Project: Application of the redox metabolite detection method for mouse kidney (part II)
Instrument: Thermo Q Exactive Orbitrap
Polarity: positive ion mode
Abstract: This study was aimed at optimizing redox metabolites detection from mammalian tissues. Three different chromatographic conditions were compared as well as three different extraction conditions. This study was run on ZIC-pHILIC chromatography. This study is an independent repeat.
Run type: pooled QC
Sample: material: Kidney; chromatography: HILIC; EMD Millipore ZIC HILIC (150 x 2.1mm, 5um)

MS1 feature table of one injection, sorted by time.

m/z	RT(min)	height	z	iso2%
651.108	11.82	3.9e4	-	-
213.185	11.82	3.5e4	-	-
284.879	11.82	3.5e4	-	-
307.083	11.85	1.9e5	2	-
669.079	11.85	9.3e4	-	-
262.897	11.85	6.8e4	-	-
218.975	11.85	5.7e4	-	-
202.997	11.85	5.3e4	-	-
689.212	11.85	5.2e4	-	-
684.256	11.85	4.5e4	-	-
183.138	11.85	4.2e4	-	-
249.072	11.85	4.2e4	-	-
296.998	11.85	3.7e4	-	-
164.921	11.89	2.1e5	-	-
316.161	11.89	1.7e5	-	-
262.888	11.89	1.3e5	-	-
198.896	11.89	5.5e4	-	-
204.913	11.89	5.2e4	-	-
337.172	11.89	4.9e4	-	-
340.268	11.89	4.8e4	-	-
671.075	11.89	4.3e4	-	-
186.944	11.89	3.9e4	-	-
180.894	11.89	3.6e4	-	-
621.444	11.92	1.1e5	-	-
621.570	11.92	9.4e4	-	-
363.023	11.92	4.7e4	-	-
195.959	11.92	4.3e4	-	-
545.461	11.92	4.2e4	-	-
154.086	11.92	4.1e4	-	-
237.170	11.92	4.0e4	-	-
198.113	11.92	3.8e4	-	-
385.005	11.92	3.6e4	-	-
284.870	11.92	3.4e4	-	-
444.032	11.96	1.9e5	-	-
710.079	11.96	1.8e5	-	-
710.222	11.96	1.3e5	-	-
621.319	11.96	1.1e5	-	-
621.194	11.96	8.1e4	-	-
828.258	11.96	7.5e4	-	-
710.508	11.96	7.2e4	-	-
363.914	11.96	6.7e4	-	-
466.014	11.96	6.5e4	-	-
578.121	11.96	5.0e4	-	-
189.149	11.96	4.4e4	-	-
759.222	11.96	4.0e4	-	-
385.896	11.96	3.4e4	-	-
334.125	11.96	3.3e4	-	-
556.138	12.00	1.9e5	1	-
709.792	12.00	1.4e5	-	-
317.150	12.00	5.5e4	-	-
230.175	12.00	3.9e4	-	-
150.027	12.00	3.5e4	-	-
162.076	12.03	2.9e5	-	-
280.092	12.03	2.8e5	-	-
709.935	12.03	1.8e5	-	-
710.365	12.03	9.6e4	-	-
162.112	12.03	6.8e4	-	-
203.053	12.03	6.3e4	-	-
277.180	12.07	4.6e4	-	-
621.068	12.07	4.5e4	-	-
224.186	12.07	3.9e4	-	-
322.034	12.11	8.5e4	-	-
361.923	12.11	4.4e4	-	-
214.032	12.11	4.0e4	-	-
288.196	12.11	3.9e4	-	-
74.060	12.11	3.7e4	-	-
234.077	12.14	3.9e5	-	-
296.985	12.14	2.2e5	-	-
250.051	12.14	1.8e5	-	-
259.939	12.14	1.2e5	-	-
261.121	12.14	1.2e5	-	-
295.951	12.14	1.1e5	-	-
343.912	12.14	8.8e4	-	-
277.941	12.14	8.0e4	-	-
322.993	12.14	5.4e4	-	-
482.939	12.14	5.2e4	-	-
262.907	12.14	4.9e4	-	-
223.096	12.14	4.6e4	-	-
147.080	12.14	4.3e4	-	-
327.078	12.14	4.0e4	-	-
457.158	12.14	3.8e4	-	-
121.065	12.14	3.7e4	-	-
117.102	12.14	3.6e4	-	-
521.381	12.14	3.5e4	-	-
164.008	12.14	3.5e4	-	-
222.112	12.14	3.3e4	-	-
91.054	12.14	3.2e4	-	-
464.941	12.18	2.8e5	1	-
363.924	12.18	1.7e5	-	-
302.989	12.18	1.4e5	-	-
320.001	12.18	1.4e5	-	-
318.967	12.18	1.3e5	-	-
304.023	12.18	1.1e5	-	-
499.951	12.18	8.9e4	-	-
483.973	12.18	8.3e4	-	-
442.959	12.18	8.0e4	-	-
217.028	12.18	7.4e4	-	-
164.103	12.18	7.3e4	-	-
498.917	12.18	7.2e4	-	-
476.935	12.18	6.8e4	-	-
